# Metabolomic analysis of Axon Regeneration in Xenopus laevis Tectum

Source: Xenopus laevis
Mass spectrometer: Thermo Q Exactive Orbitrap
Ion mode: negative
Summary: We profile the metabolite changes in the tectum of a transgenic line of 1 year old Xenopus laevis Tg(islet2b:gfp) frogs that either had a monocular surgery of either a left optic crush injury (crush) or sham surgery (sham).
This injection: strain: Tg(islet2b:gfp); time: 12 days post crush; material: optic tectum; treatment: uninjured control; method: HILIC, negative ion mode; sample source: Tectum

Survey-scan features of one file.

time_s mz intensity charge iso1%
177 316.9483 1.5e4 - -
177 263.1153 1.5e4 - -
177 180.8779 1.5e4 - -
177 138.0046 1.5e4 - -
177 204.9437 1.5e4 - -
177 210.8236 1.4e4 - -
177 152.9247 1.4e4 - -
177 309.0667 1.4e4 - -
177 445.6761 1.4e4 - -
177 469.7129 1.4e4 - -
177 162.9021 1.3e4 - -
177 121.0033 1.3e4 - -
177 293.0896 1.3e4 - -
177 302.0286 1.3e4 - -
177 130.9557 1.2e4 - -
177 241.7579 1.2e4 - -
177 127.8963 1.2e4 - -
177 252.1089 1.2e4 - -
177 89.0232 1.2e4 - -
177 287.1516 1.2e4 - -
177 408.1795 1.2e4 - -
177 239.7603 1.2e4 - -
177 119.9459 1.2e4 - -
177 318.0875 1.2e4 - -
177 88.0028 1.1e4 - -
177 243.7553 1.1e4 - -
177 272.0625 1.1e4 - -
177 300.0316 1.1e4 - -
177 181.8993 1.1e4 - -
177 135.0749 1.1e4 - -
177 177.8442 1.0e4 - -
177 141.8671 1.0e4 - -
177 238.0932 1.0e4 - -
177 248.8873 9.6e3 - -
177 210.8837 9.4e3 - -
177 161.8750 9.3e3 - -
177 258.9160 9.2e3 - -
177 467.7159 8.8e3 - -
177 238.8583 8.7e3 - -
177 224.0772 8.4e3 - -
177 182.0220 7.8e3 - -
177 264.1356 7.7e3 - -
177 131.0354 7.3e3 - -
177 308.1717 7.2e3 - -
177 411.6533 7.0e3 - -
178 421.2272 8.7e4 1 19
178 194.9881 4.1e4 - -
178 594.3228 2.8e4 1 26
178 298.9433 2.6e4 - -
178 177.8649 2.1e4 - -
178 218.8170 2.0e4 - -
178 244.8069 1.5e4 - -
178 312.9733 1.5e4 - -
178 498.2801 1.2e4 - -
178 179.8617 1.1e4 - -
178 131.9893 8.0e3 - -
178 200.8714 7.1e3 - -
179 136.8610 1.7e5 - -
179 173.0844 8.8e4 - -
179 386.0750 7.9e4 1 14
179 68.9944 5.9e4 - -
179 336.0781 3.8e4 1 14
179 142.8957 3.2e4 - -
179 418.0814 2.8e4 1 21
179 153.9913 2.7e4 - -
179 118.0036 2.7e4 - -
179 110.9989 2.4e4 - -
179 262.9762 2.2e4 - -
179 102.9557 1.7e4 - -
179 246.8050 1.7e4 - -
179 368.0844 1.4e4 - -
179 259.0012 1.4e4 - -
179 118.0135 1.3e4 - -
179 339.2002 1.2e4 - -
179 438.2437 1.1e4 - -
179 484.2646 1.1e4 - -
179 789.4577 9.7e3 - -
179 213.8026 9.0e3 - -
179 518.0749 7.9e3 - -
179 273.8275 7.5e3 - -
179 87.7187 6.6e3 - -
180 187.8605 1.9e5 - -
180 128.9586 5.5e4 - -
180 172.0907 3.7e4 - -
182 158.8701 7.6e3 - -
183 190.9280 6.7e4 - -
183 194.9881 4.6e4 - -
183 142.8957 3.6e4 - -
183 112.9823 2.0e4 - -
183 177.8649 1.5e4 - -
183 132.8695 1.3e4 - -
183 187.8938 9.8e3 - -
183 87.7207 9.4e3 - -
183 312.7316 6.8e3 - -
187 84.9501 1.5e5 - -
187 186.1033 1.2e5 - -
188 113.9878 1.3e5 - -
188 68.9945 1.2e5 - -
188 144.9909 1.0e5 - -
188 344.9793 7.2e4 - -
188 194.9881 5.6e4 1 6
188 352.0730 4.4e4 - -
188 112.9825 3.6e4 - -
188 84.9894 2.1e4 - -
188 224.9825 2.1e4 - -
188 208.9875 1.6e4 - -
188 226.9783 1.3e4 - -
188 190.9967 7.6e3 - -
190 128.9588 1.9e5 - -
190 170.8704 1.9e5 - -
190 158.8462 1.5e5 - -
190 146.9380 1.5e5 - -
190 172.8674 1.2e5 - -
190 173.0846 1.1e5 - -
190 180.9727 1.1e5 - -
190 189.9313 1.0e5 - -
190 125.8994 1.0e5 - -
190 209.8337 9.4e4 - -
190 182.8964 9.0e4 - -
190 186.0017 8.5e4 - -
190 214.8800 8.3e4 - -
190 178.8151 7.6e4 - -
190 191.8549 7.0e4 - -
190 219.8554 6.6e4 - -
190 221.8525 6.4e4 - -
190 156.0561 6.4e4 - -
190 159.8687 6.4e4 - -
190 125.8983 6.4e4 - -
190 155.9700 6.3e4 - -
190 126.8802 6.0e4 - -
190 129.9750 5.4e4 - -
190 227.7938 5.4e4 - -
190 204.9440 5.3e4 - -
190 179.9024 4.9e4 - -
190 185.8655 4.6e4 - -
190 188.9329 4.4e4 - -
190 118.0137 4.4e4 - -
190 157.8625 4.1e4 - -
190 128.8773 3.7e4 - -
190 231.9319 3.7e4 - -
190 132.8696 3.4e4 - -
190 105.0182 3.3e4 - -
190 130.9558 3.3e4 - -
190 127.8965 3.0e4 - -
190 146.9653 2.5e4 - -
190 197.8896 2.5e4 - -
190 177.8444 2.5e4 - -
190 258.9165 2.4e4 - -
190 161.8493 2.4e4 - -
190 157.9670 2.3e4 - -
190 135.0750 2.1e4 - -
190 169.8735 2.1e4 - -
190 224.8270 2.1e4 - -
190 222.8299 1.9e4 - -
190 119.9460 1.9e4 - -
190 248.8875 1.9e4 - -
190 208.8267 1.8e4 - -
190 163.8465 1.8e4 - -
190 181.8996 1.7e4 - -
190 203.8442 1.7e4 - -
190 152.9248 1.5e4 - -
190 236.0804 1.4e4 - -
190 199.7996 1.3e4 - -
190 162.8353 1.3e4 - -
190 191.9290 1.3e4 - -
190 141.8674 1.2e4 - -
190 246.8050 1.1e4 - -
190 172.0943 1.0e4 - -
190 245.9477 1.0e4 - -
190 156.8769 9.0e3 - -
190 275.8246 8.9e3 - -
190 251.1153 7.0e3 - -
193 82.9707 1.9e5 - -
193 107.9928 8.3e4 - -
193 196.8110 7.0e4 - -
193 102.9557 3.4e4 - -
193 231.0711 3.1e4 - -
193 789.4524 1.6e4 - -
193 218.0885 1.3e4 - -
193 87.7227 1.2e4 - -
193 222.8113 1.1e4 - -
193 87.7212 1.0e4 - -
193 454.6770 8.8e3 - -
193 126.9793 7.7e3 - -
193 91.8757 7.4e3 - -
194 265.1482 2.1e4 - -
195 87.7204 1.4e4 - -
195 498.2802 1.2e4 - -
195 297.1532 7.5e3 - -
195 468.0783 7.1e3 - -
195 139.8961 6.6e3 - -
196 90.9899 6.5e3 - -
198 172.0832 8.7e4 - -
198 156.0558 6.0e4 - -
198 172.1103 1.8e4 - -
198 172.0944 1.2e4 - -
198 419.2208 1.1e4 - -
198 117.0196 8.4e3 - -
199 144.9909 7.5e4 - -
199 194.9882 6.1e4 - -
199 105.9593 2.9e4 - -
199 339.2003 1.3e4 - -
199 296.9817 7.8e3 - -
200 128.9586 1.6e5 - -
200 172.0838 1.5e5 - -
200 255.8224 1.4e5 - -
200 257.8195 1.3e5 - -
200 180.9726 1.2e5 - -
200 441.6820 1.1e5 - -
200 439.6847 9.4e4 - -
200 421.2272 9.0e4 1 20
200 248.9608 8.0e4 - -
200 129.9749 7.7e4 - -
200 443.6789 6.7e4 - -
200 107.9927 5.8e4 - -
200 206.0126 5.3e4 - -
200 300.0972 5.2e4 - -
200 437.6880 4.7e4 - -
200 197.8027 4.3e4 - -
200 259.8166 4.2e4 - -
200 172.0924 4.2e4 - -
200 316.9484 3.7e4 - -
200 172.0646 3.2e4 - -
200 298.9433 3.2e4 - -
200 159.8446 2.8e4 - -
200 119.9460 2.6e4 - -
200 445.6761 2.6e4 - -
200 114.9887 2.6e4 - -
200 172.0812 2.5e4 - -
200 325.1847 2.5e4 - -
200 300.0316 2.4e4 - -
200 150.9408 2.3e4 - -
200 318.0876 2.3e4 - -
200 346.1873 2.2e4 - -
200 140.9120 2.1e4 - -
200 264.9349 2.0e4 - -
200 131.0354 2.0e4 - -
200 180.8781 1.9e4 - -
200 180.8120 1.8e4 - -
200 182.0220 1.7e4 - -
200 247.1283 1.6e4 - -
200 170.9437 1.6e4 - -
200 104.9528 1.5e4 - -
200 115.0026 1.4e4 - -
200 261.1442 1.3e4 - -
200 152.9247 1.3e4 - -
200 272.0627 1.2e4 - -
200 287.1517 1.1e4 - -
200 164.1016 9.0e3 - -
200 144.0559 7.4e3 - -
200 131.0341 7.2e3 - -
201 159.8687 6.3e4 - -
201 362.9700 1.3e4 - -
202 391.1896 1.8e5 - -
202 172.0828 1.3e5 - -
202 137.0082 7.9e4 - -
202 102.9557 2.8e4 - -
202 196.9467 2.3e4 - -
202 395.1762 1.4e4 - -
202 408.1796 1.3e4 - -
202 194.9239 1.3e4 - -
202 144.9766 1.2e4 - -
202 429.1451 1.2e4 - -
202 87.7143 1.1e4 - -
202 87.7146 1.0e4 - -
202 170.0715 1.0e4 - -
203 594.3227 3.0e4 - -
203 209.0039 7.2e3 - -
205 381.1608 2.0e5 1 21
205 156.0560 1.6e5 1 7
205 128.9587 1.5e5 - -
205 148.0066 1.5e5 - -
205 257.8196 1.3e5 - -
205 255.8224 1.2e5 - -
205 439.6850 1.2e5 - -
205 441.6820 1.2e5 - -
205 172.8673 1.2e5 - -
205 209.8337 1.2e5 - -
205 191.8547 1.1e5 - -
205 345.1839 1.1e5 - -
205 135.9701 1.1e5 - -
205 161.8418 1.0e5 - -
205 166.8326 1.0e5 - -
205 219.8553 9.9e4 - -
205 221.8524 9.3e4 - -
205 189.9312 9.3e4 - -
205 182.8963 7.5e4 - -
205 328.1284 7.4e4 1 17
205 176.8168 7.4e4 - -
205 293.0897 7.2e4 - -
205 298.0968 6.4e4 1 17
205 222.0802 6.1e4 - -
205 142.8958 6.0e4 - -
205 236.0960 5.9e4 - -
205 443.6791 5.8e4 - -
205 336.0783 5.6e4 - -
205 250.1118 5.5e4 1 20
205 284.0813 5.4e4 - -
205 162.9022 5.3e4 1 14
205 159.8781 5.0e4 - -
205 314.1128 4.7e4 - -
205 112.9824 4.5e4 - -
205 231.9317 4.5e4 - -
205 157.8624 4.3e4 - -
205 437.6882 4.2e4 - -
205 110.9990 4.0e4 - -
205 241.7580 4.0e4 - -
205 126.8801 3.8e4 - -
205 161.8753 3.8e4 - -
205 179.8415 3.7e4 - -
205 141.8673 3.7e4 - -
205 177.8442 3.6e4 - -
205 182.9881 3.5e4 - -
205 467.7164 3.4e4 - -
205 321.1032 3.3e4 - -
205 218.8171 3.1e4 - -
205 469.7133 3.1e4 - -
205 277.1309 3.0e4 - -
205 208.8266 2.9e4 - -
205 118.9298 2.8e4 - -
205 249.0996 2.8e4 - -
205 121.0034 2.8e4 - -
205 128.8772 2.7e4 - -
205 224.0773 2.6e4 - -
205 159.8594 2.6e4 - -
205 112.9819 2.6e4 - -
205 161.8492 2.5e4 - -
205 243.7553 2.5e4 - -
205 239.7605 2.5e4 - -
205 211.8056 2.3e4 - -
205 264.1357 2.2e4 - -
205 174.8643 2.2e4 - -
205 173.0869 2.2e4 - -
205 209.0615 2.0e4 - -
205 181.8994 1.9e4 - -
205 263.1153 1.8e4 - -
205 238.0932 1.8e4 - -
205 368.0845 1.8e4 - -
205 238.8584 1.8e4 - -
205 182.0221 1.8e4 - -
205 257.0468 1.8e4 - -
205 308.1718 1.7e4 - -
205 178.9036 1.7e4 - -
205 138.0047 1.6e4 - -
205 309.0671 1.6e4 - -
205 171.8704 1.5e4 - -
205 423.2077 1.4e4 - -
205 302.0288 1.3e4 - -
205 252.0146 1.3e4 - -
205 162.8341 1.3e4 - -
205 254.0125 1.3e4 - -
205 215.7997 1.2e4 - -
205 248.9732 9.9e3 - -
205 326.1881 7.4e3 - -
206 170.8703 1.6e5 - -
206 105.0182 8.2e4 - -
206 185.8653 6.5e4 - -
206 270.0656 4.7e4 - -
206 153.9914 3.8e4 - -
206 178.8798 3.7e4 - -
206 118.0036 3.1e4 - -
206 169.8735 2.2e4 - -
206 438.2438 1.2e4 - -
206 240.8554 1.1e4 - -
207 172.0916 1.9e5 - -
207 165.0006 1.6e5 - -
207 157.8704 1.5e5 - -
207 146.9378 1.4e5 - -
207 305.9636 1.2e5 1 10
207 189.9311 1.1e5 - -
207 186.0015 9.6e4 - -
207 232.1092 9.5e4 1 19
207 178.8150 9.3e4 - -
207 214.8798 9.2e4 - -
207 260.1408 8.6e4 - -
207 125.8993 7.9e4 1 12
207 172.0929 7.3e4 - -
207 386.0751 7.2e4 1 19
207 139.0011 6.8e4 - -
207 155.9698 6.7e4 - -
207 125.8982 6.3e4 1 15
207 309.9589 6.2e4 - -
207 204.9438 5.6e4 - -
207 172.0813 5.3e4 - -
207 227.7936 5.1e4 - -
207 136.9090 5.0e4 - -
207 179.9023 4.6e4 - -
207 392.1929 4.2e4 - -
207 219.0906 3.7e4 - -
207 220.8142 3.6e4 - -
207 188.9327 3.6e4 - -
207 164.0041 3.5e4 - -
207 258.9163 3.1e4 - -
207 418.0814 3.0e4 - -
207 172.0265 2.9e4 - -
207 118.0135 2.6e4 - -
207 135.0038 2.6e4 - -
207 224.8269 2.5e4 - -
207 210.8237 2.3e4 - -
207 145.9409 2.3e4 - -
